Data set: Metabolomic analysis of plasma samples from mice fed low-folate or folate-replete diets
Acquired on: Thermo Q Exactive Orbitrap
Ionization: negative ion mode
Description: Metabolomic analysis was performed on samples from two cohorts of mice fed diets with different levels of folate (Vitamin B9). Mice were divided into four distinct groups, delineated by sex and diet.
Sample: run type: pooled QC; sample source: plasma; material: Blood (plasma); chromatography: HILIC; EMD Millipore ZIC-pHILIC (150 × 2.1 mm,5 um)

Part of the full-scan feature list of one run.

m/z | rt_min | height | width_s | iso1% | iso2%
127.898 | 5.65 | 9.8e4 | 56 | - | -
390.158 | 5.65 | 8.2e4 | 12 | - | -
311.070 | 5.65 | 7.5e4 | 11 | - | -
227.794 | 5.65 | 7.3e4 | 12 | - | -
184.962 | 5.65 | 7.0e4 | 7 | - | -
188.062 | 5.65 | 6.8e4 | 12 | - | -
353.035 | 5.65 | 6.3e4 | 33 | - | -
162.961 | 5.65 | 6.0e4 | 32 | - | -
826.408 | 5.67 | 2.2e5 | 61 | - | -
298.990 | 5.67 | 1.9e5 | 6 | - | -
317.052 | 5.67 | 1.7e5 | 16 | - | -
444.942 | 5.67 | 1.3e5 | 20 | - | -
290.094 | 5.67 | 1.2e5 | 10 | - | -
117.056 | 5.67 | 1.2e5 | 7 | - | -
257.925 | 5.67 | 1.2e5 | 49 | - | -
161.046 | 5.67 | 1.1e5 | 12 | - | -
100.986 | 5.67 | 1.1e5 | 180 | - | -
259.921 | 5.67 | 9.9e4 | 21 | - | -
173.046 | 5.67 | 9.7e4 | 84 | - | -
75.009 | 5.67 | 7.9e4 | 5 | - | -
214.833 | 5.69 | 4.1e5 | 88 | - | -
261.079 | 5.69 | 2.0e5 | 21 | - | -
230.053 | 5.69 | 5.3e4 | 8 | - | -
272.973 | 5.70 | 4.3e5 | 17 | - | -
225.796 | 5.70 | 2.7e5 | 36 | - | -
347.957 | 5.70 | 1.8e5 | 20 | - | -
262.990 | 5.70 | 1.1e5 | 12 | - | -
226.969 | 5.70 | 1.1e5 | 17 | - | -
258.079 | 5.70 | 1.1e5 | 9 | - | -
330.943 | 5.70 | 9.7e4 | 21 | - | -
291.090 | 5.72 | 3.7e5 | 13 | - | -
89.033 | 5.72 | 2.9e5 | 14 | - | -
89.019 | 5.72 | 2.2e5 | 23 | - | -
365.968 | 5.72 | 1.7e5 | 17 | - | -
243.124 | 5.72 | 1.4e5 | 16 | - | -
237.006 | 5.72 | 1.2e5 | 14 | - | -
242.101 | 5.72 | 1.1e5 | 7 | - | -
172.019 | 5.72 | 9.6e4 | 14 | - | -
187.061 | 5.72 | 9.4e4 | 9 | - | -
205.868 | 5.72 | 9.0e4 | 118 | - | -
188.050 | 5.74 | 3.4e5 | 13 | - | -
186.974 | 5.74 | 1.8e5 | 13 | - | -
91.031 | 5.74 | 1.4e5 | 17 | - | -
301.057 | 5.74 | 1.4e5 | 22 | - | -
220.147 | 5.74 | 1.3e5 | 236 | - | -
188.093 | 5.74 | 8.3e4 | 17 | - | -
89.015 | 5.76 | 3.8e5 | 7 | - | -
387.078 | 5.76 | 2.4e5 | 13 | - | -
136.101 | 5.76 | 2.2e5 | 17 | - | -
132.092 | 5.76 | 1.8e5 | 8 | - | -
290.983 | 5.76 | 1.7e5 | 16 | - | -
187.072 | 5.76 | 7.9e4 | 15 | - | -
125.900 | 5.78 | 2.5e5 | 19 | - | -
192.002 | 5.78 | 2.4e5 | 21 | - | -
177.958 | 5.78 | 2.4e5 | 15 | - | -
272.980 | 5.78 | 1.5e5 | 19 | - | -
296.764 | 5.78 | 1.2e5 | 53 | - | -
131.085 | 5.78 | 1.0e5 | 20 | - | -
894.592 | 5.78 | 8.0e4 | 46 | - | -
71.014 | 5.80 | 2.4e5 | 17 | - | -
289.986 | 5.80 | 2.1e5 | 20 | - | -
133.032 | 5.80 | 1.3e5 | 14 | - | -
211.009 | 5.80 | 1.2e5 | 19 | - | -
223.040 | 5.80 | 1.1e5 | 14 | - | -
194.075 | 5.80 | 1.0e5 | 16 | - | -
925.716 | 5.80 | 1.0e5 | 13 | - | -
284.268 | 5.80 | 7.3e4 | 20 | - | -
114.024 | 5.82 | 3.0e5 | 19 | - | -
74.991 | 5.82 | 7.9e4 | 66 | - | -
116.935 | 5.84 | 3.0e5 | 323 | - | -
186.976 | 5.84 | 1.4e5 | 19 | - | -
186.037 | 5.86 | 1.0e5 | 8 | - | -
143.072 | 5.86 | 9.2e4 | 9 | - | -
179.956 | 5.86 | 7.5e4 | 8 | - | -
187.054 | 5.88 | 2.0e5 | 6 | - | -
216.831 | 5.88 | 1.6e5 | 80 | - | -
200.062 | 5.88 | 1.4e5 | 15 | - | -
872.604 | 5.88 | 1.1e5 | 6 | - | -
116.929 | 5.88 | 8.2e4 | 6 | - | -
303.234 | 5.88 | 7.6e4 | 10 | - | -
122.968 | 5.88 | 6.3e4 | 10 | - | -
114.936 | 5.90 | 4.8e5 | 446 | - | -
825.739 | 5.90 | 2.2e5 | 80 | 116 | -
151.040 | 5.90 | 2.0e5 | 19 | - | -
826.741 | 5.90 | 1.5e5 | 10 | - | -
845.581 | 5.90 | 9.0e4 | 30 | - | -
79.957 | 5.90 | 6.1e4 | 13 | - | -
183.103 | 5.90 | 5.4e4 | 8 | - | -
89.004 | 5.92 | 2.7e5 | 6 | - | -
73.030 | 5.92 | 1.9e5 | 21 | - | -
259.921 | 5.92 | 8.6e4 | 7 | - | -
215.065 | 5.92 | 7.8e4 | 14 | - | -
320.896 | 5.92 | 6.3e4 | 6 | - | -
162.961 | 5.92 | 6.0e4 | 8 | - | -
107.934 | 5.94 | 2.1e5 | 234 | - | -
243.124 | 5.94 | 9.6e4 | 21 | - | -
203.869 | 5.94 | 7.5e4 | 85 | - | -
763.566 | 5.94 | 4.7e4 | 56 | - | -
194.046 | 5.96 | 1.8e5 | 21 | - | -
871.597 | 5.96 | 1.0e5 | 52 | - | -
161.885 | 5.96 | 7.7e4 | 14 | - | -
220.937 | 5.96 | 6.7e4 | 22 | - | -
247.064 | 5.96 | 4.6e4 | 9 | - | -
184.962 | 5.96 | 4.4e4 | 51 | - | -
303.766 | 5.96 | 4.3e4 | 18 | - | -
843.566 | 5.97 | 9.7e4 | 34 | - | -
251.033 | 5.97 | 6.0e4 | 8 | - | -
154.088 | 5.97 | 4.9e4 | 123 | - | -
336.073 | 5.97 | 4.3e4 | 11 | - | -
146.966 | 5.99 | 4.0e5 | 8 | - | -
159.887 | 5.99 | 1.4e5 | 14 | - | -
273.077 | 5.99 | 1.4e5 | 9 | - | -
130.931 | 5.99 | 4.8e4 | 39 | - | -
339.928 | 5.99 | 3.8e4 | 8 | - | -
280.904 | 6.01 | 6.2e4 | 23 | - | -
248.820 | 6.01 | 3.9e4 | 8 | - | -
822.582 | 6.01 | 3.6e4 | 69 | - | -
152.920 | 6.03 | 4.3e4 | 18 | - | -
827.075 | 6.03 | 4.3e4 | 21 | - | -
235.954 | 6.05 | 2.4e5 | 14 | - | -
352.052 | 6.05 | 5.8e4 | 11 | - | -
444.200 | 6.05 | 5.2e4 | 18 | - | -
280.237 | 6.05 | 4.5e4 | 124 | - | -
241.218 | 6.05 | 4.2e4 | 123 | - | -
135.045 | 6.05 | 3.5e4 | 21 | - | -
313.932 | 6.07 | 1.7e5 | 15 | - | -
269.126 | 6.07 | 1.6e5 | 21 | - | -
207.831 | 6.07 | 1.6e5 | 95 | - | -
150.921 | 6.07 | 8.2e4 | 15 | - | -
235.040 | 6.07 | 6.0e4 | 14 | - | -
283.165 | 6.09 | 5.2e4 | 11 | - | -
125.900 | 6.11 | 2.3e5 | 23 | - | -
330.070 | 6.11 | 1.0e5 | 15 | - | -
248.060 | 6.11 | 6.5e4 | 21 | - | -
263.078 | 6.11 | 5.5e4 | 19 | - | -
328.156 | 6.11 | 3.6e4 | 16 | - | -
152.003 | 6.13 | 4.1e5 | 14 | 5 | -
130.093 | 6.13 | 1.0e5 | 18 | - | -
122.073 | 6.13 | 1.0e5 | 18 | - | -
267.068 | 6.13 | 7.8e4 | 20 | - | -
194.940 | 6.13 | 4.2e4 | 20 | - | -
130.128 | 6.13 | 4.1e4 | 14 | - | -
219.078 | 6.13 | 4.0e4 | 19 | - | -
305.030 | 6.13 | 4.0e4 | 15 | - | -
456.118 | 6.15 | 5.3e4 | 11 | - | -
377.143 | 6.15 | 3.8e4 | 23 | - | -
130.094 | 6.15 | 3.7e4 | 14 | - | -
289.056 | 6.17 | 3.7e5 | 15 | 13 | -
116.036 | 6.17 | 1.7e5 | 15 | - | -
304.053 | 6.17 | 1.6e5 | 9 | - | -
130.083 | 6.17 | 1.1e5 | 15 | - | -
406.135 | 6.17 | 1.1e5 | 9 | - | -
178.073 | 6.17 | 1.1e5 | 15 | - | -
130.084 | 6.17 | 9.5e4 | 15 | - | -
166.062 | 6.17 | 9.4e4 | 14 | - | -
130.081 | 6.17 | 8.8e4 | 15 | - | -
181.037 | 6.17 | 5.7e4 | 15 | - | -
157.014 | 6.17 | 5.7e4 | 18 | - | -
340.029 | 6.17 | 4.9e4 | 8 | - | -
351.057 | 6.17 | 4.1e4 | 14 | - | -
106.041 | 6.17 | 4.1e4 | 21 | - | -
365.092 | 6.17 | 3.8e4 | 16 | - | -
311.071 | 6.17 | 3.7e4 | 8 | - | -
130.126 | 6.17 | 3.7e4 | 15 | - | -
186.115 | 6.17 | 3.5e4 | 149 | - | -
478.162 | 6.19 | 1.6e5 | 16 | 18 | -
535.155 | 6.19 | 9.1e4 | 14 | - | -
557.139 | 6.19 | 6.8e4 | 13 | - | -
329.049 | 6.19 | 6.3e4 | 16 | - | -
343.065 | 6.19 | 4.0e4 | 9 | - | -
297.244 | 6.19 | 3.7e4 | 19 | - | -
116.072 | 6.21 | 3.3e5 | 15 | - | -
169.018 | 6.21 | 1.0e5 | 12 | - | -
543.140 | 6.21 | 5.1e4 | 14 | - | -
448.029 | 6.21 | 4.7e4 | 16 | - | -
130.048 | 6.21 | 3.6e4 | 15 | - | -
173.010 | 6.23 | 1.4e5 | 22 | - | -
268.071 | 6.23 | 9.0e4 | 16 | - | -
130.092 | 6.23 | 5.6e4 | 15 | - | -
267.059 | 6.23 | 5.2e4 | 15 | - | -
154.063 | 6.25 | 8.3e4 | 21 | - | -
206.972 | 6.25 | 4.8e4 | 12 | - | -
116.960 | 6.25 | 3.6e4 | 20 | - | -
449.026 | 6.27 | 1.9e5 | 18 | - | -
161.046 | 6.27 | 1.7e5 | 26 | - | -
230.115 | 6.27 | 1.1e5 | 19 | - | -
895.596 | 6.27 | 4.0e4 | 101 | - | -
345.013 | 6.27 | 3.6e4 | 13 | - | -
134.049 | 6.29 | 3.8e5 | 6 | - | -
320.162 | 6.29 | 8.5e4 | 13 | - | -
239.060 | 6.29 | 6.9e4 | 32 | - | -
527.003 | 6.29 | 4.2e4 | 13 | - | -
217.083 | 6.31 | 1.6e5 | 15 | - | -
315.735 | 6.31 | 5.4e4 | 13 | - | -
133.051 | 6.31 | 4.7e4 | 13 | - | -
92.022 | 6.31 | 4.4e4 | 98 | - | -
169.124 | 6.31 | 4.0e4 | 66 | - | -
128.074 | 6.31 | 4.0e4 | 16 | - | -
95.025 | 6.31 | 3.8e4 | 88 | - | -
313.737 | 6.31 | 3.8e4 | 13 | - | -
